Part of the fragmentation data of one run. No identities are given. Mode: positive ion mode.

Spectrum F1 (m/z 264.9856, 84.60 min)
strong (>30%): 222.9759 264.9860
medium (5-30%): 223.9774 221.9918 247.2410
weak (<5%): 224.9782

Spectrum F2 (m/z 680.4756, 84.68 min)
strong (>30%): 662.5726 663.5991 622.6691
medium (5-30%): 621.4507 623.7974 620.3380 624.5024 595.0679 664.5121 598.3093 599.0570 608.3892 644.5586 645.5886 562.4987 577.9199 556.9933 595.9852

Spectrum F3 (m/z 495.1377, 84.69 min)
strong (>30%): 259.0639 439.2016
medium (5-30%): 383.1396

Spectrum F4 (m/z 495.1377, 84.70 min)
strong (>30%): 259.0171 439.1981
medium (5-30%): 477.3537 435.2610 476.4747 413.3216 459.3662 437.2909 383.1598
weak (<5%): 478.3751

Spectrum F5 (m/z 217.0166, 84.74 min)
strong (>30%): 157.0036 172.9798 199.1344 155.0085
medium (5-30%): 175.0543 115.0552 157.9499 59.0624 128.9461
weak (<5%): 198.0995 176.0276 134.9111 146.9663 143.0250

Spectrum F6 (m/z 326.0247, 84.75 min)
strong (>30%): 266.9884 266.0051 224.9781
medium (5-30%): 223.9775
weak (<5%): 222.9932

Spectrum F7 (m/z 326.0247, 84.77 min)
strong (>30%): 265.9682 308.2513
medium (5-30%): 266.9450 307.1984 309.1591 268.0920 280.2419 265.1093 290.2800 252.2429
weak (<5%): 251.1173 244.0479 283.1720 193.0777 238.1201 289.2442 269.3258 263.1980

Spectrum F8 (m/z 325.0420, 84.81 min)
strong (>30%): 265.0587 307.2071
medium (5-30%): 267.1891 266.0027 306.3163 289.2556 264.3155 308.3020 283.1800 243.1043 251.2317 181.1748 193.1898 237.2245 279.2783 263.2357 209.0306 281.1830

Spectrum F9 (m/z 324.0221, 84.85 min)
strong (>30%): 306.2253 264.0371 265.0508 305.1902 307.2034
medium (5-30%): 266.1147 239.0033 281.1580 263.1770 235.1755 282.1480 279.1738 261.2862 181.0615 180.1189 267.1055 288.2730 296.2891

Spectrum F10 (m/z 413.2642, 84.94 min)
strong (>30%): 301.0998 395.3419
medium (5-30%): 353.1985 355.1443 302.0830 325.2245 170.8943 394.3584 331.1636 371.1873 339.1879 281.0842
weak (<5%): 313.2994 354.3049 223.1727 377.2296 273.0732 251.1325

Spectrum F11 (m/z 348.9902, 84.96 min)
strong (>30%): 331.3091 289.0030
medium (5-30%): 267.0510 291.3134 303.3246 307.2578 330.3935 179.0553 305.2553 332.2386 265.1482 321.2980 261.2442 277.3172 195.1649 264.0997 313.3577 193.0459

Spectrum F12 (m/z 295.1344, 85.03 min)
strong (>30%): 277.1560 237.1214
medium (5-30%): 278.1288 235.1321 179.0022 259.1843 221.1188 253.0928 176.9611 267.2395 207.1248 234.2080 191.2170 181.0690
weak (<5%): 123.0700 149.0886 137.0295 209.1066

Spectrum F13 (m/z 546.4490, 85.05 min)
strong (>30%): 529.4794 528.5023
medium (5-30%): 447.4834 486.3177 487.1969 461.2990 464.3132 502.3392 462.2090 510.8457 465.1820 489.4512 488.3916 485.3861 458.4226 403.2750 412.4454 530.3688

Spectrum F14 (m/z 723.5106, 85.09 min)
strong (>30%): 599.5938 706.6198 663.4457 681.5546 705.7368 638.1032
medium (5-30%): 665.5898 664.5323 641.1745 639.3076 625.5204 704.8229 600.5908 635.4763 553.4280 591.4713 693.4807 707.5187

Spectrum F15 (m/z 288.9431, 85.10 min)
strong (>30%): 104.9918 106.0857 227.1997
medium (5-30%): 174.9138 172.9710 228.2035
weak (<5%): 271.1666 271.1266 159.1181 250.0848 241.8737

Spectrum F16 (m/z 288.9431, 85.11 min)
strong (>30%): 106.1178 104.9316 271.1973 227.2445 229.1401
medium (5-30%): 231.0031 88.0527 207.0655 270.2332 201.2032 215.1871 272.1320 225.1526 246.2487 247.1887 147.1227 205.1009 161.1443

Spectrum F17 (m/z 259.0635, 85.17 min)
strong (>30%): 241.1512 217.0050 156.9926
medium (5-30%): 199.1409 177.0765 240.2176 223.1859 201.1476 198.1564 215.1999 242.1382 203.1777 213.1315 170.8381 184.0992 176.0843 129.0801 174.0376

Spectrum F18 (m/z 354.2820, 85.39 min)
strong (>30%): 102.9970 175.0757 337.2457
medium (5-30%): 336.3483
weak (<5%): 294.1920 296.2513 272.0771 318.3044

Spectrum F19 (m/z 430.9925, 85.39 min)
strong (>30%): 98.9836 104.9917 311.2935 208.9526
medium (5-30%): 210.9497 312.2976 320.9148 343.0160
weak (<5%): 371.1607 93.0868 378.1906 162.0381

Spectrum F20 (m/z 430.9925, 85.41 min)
strong (>30%): 320.9183 311.3147 413.3372 349.0543 318.9542 371.2806
medium (5-30%): 373.1509 104.9290 412.3820 343.1935 237.0779 208.9890 414.2915 368.1579 372.2658 370.4358 346.2662 387.3900

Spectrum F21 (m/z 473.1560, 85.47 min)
strong (>30%): 417.2179 195.0356 237.0822
medium (5-30%): 361.1563 104.9917 103.0753 296.9417 116.9677
weak (<5%): 399.2002 158.0283 178.0249 347.7403 208.9576 93.9238

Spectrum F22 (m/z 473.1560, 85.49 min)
strong (>30%): 237.0035 417.2680
medium (5-30%): 455.3642 413.2538 456.2841 415.1230 399.1788 194.9881 388.0883 391.1357 385.3705
weak (<5%): 287.0374 454.4228 431.3169 412.4646 429.3847

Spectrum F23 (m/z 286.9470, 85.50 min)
strong (>30%): 104.9918
medium (5-30%): 177.0670

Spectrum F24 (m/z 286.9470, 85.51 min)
strong (>30%): 104.8965 269.2021
medium (5-30%): 204.9490 227.1809 259.1979 268.2824 245.1624 270.1660 244.1992 229.2541 243.1152 226.2153 123.0829 177.1411
weak (<5%): 199.1746 169.0754 223.1226 213.1271

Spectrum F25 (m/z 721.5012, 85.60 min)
strong (>30%): 703.8527 661.4144 662.0654 636.2685 637.2937 663.8406 639.3245
medium (5-30%): 703.1385 704.7495 677.5074 705.6232 647.5944 685.9772 184.0629 575.7369 465.4206 606.7173 335.2171

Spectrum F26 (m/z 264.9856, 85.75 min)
strong (>30%): 222.9759 264.9861
medium (5-30%): 223.9775 221.9920 247.2411
weak (<5%): 224.9783

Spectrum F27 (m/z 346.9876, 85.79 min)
strong (>30%): 104.9917 286.9792
medium (5-30%): 329.1656 123.0799 184.9855 161.0183 288.8151 130.0775 327.9728 267.1353 102.0481 145.8573 93.0416

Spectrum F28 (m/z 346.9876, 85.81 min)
strong (>30%): 329.2820 287.1027
medium (5-30%): 289.1237 186.9788 330.2701 328.2994 285.2354 304.9612 264.8773 163.0421 262.0563 301.2386 304.0844 161.0926 209.0586 229.9632 177.1077 311.3613

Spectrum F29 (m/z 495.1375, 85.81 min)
strong (>30%): 259.0638 439.2015 383.1393
medium (5-30%): 327.0773
weak (<5%): 217.0177

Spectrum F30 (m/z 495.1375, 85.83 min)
strong (>30%): 259.0732 439.2629
medium (5-30%): 477.5238 435.4435 476.5196 413.3602
weak (<5%): 383.2662 459.4545 478.4583 437.3209 433.4218 407.3972 436.5361 439.8948

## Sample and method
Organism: Homo sapiens
MS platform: LTQ Orbitrap Velos
This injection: time: 12 hours; method: lipidomics, positive mode; material: Calu-3 2B4 cells; treatment: MERS-CoV delta35 mutant infection
Title: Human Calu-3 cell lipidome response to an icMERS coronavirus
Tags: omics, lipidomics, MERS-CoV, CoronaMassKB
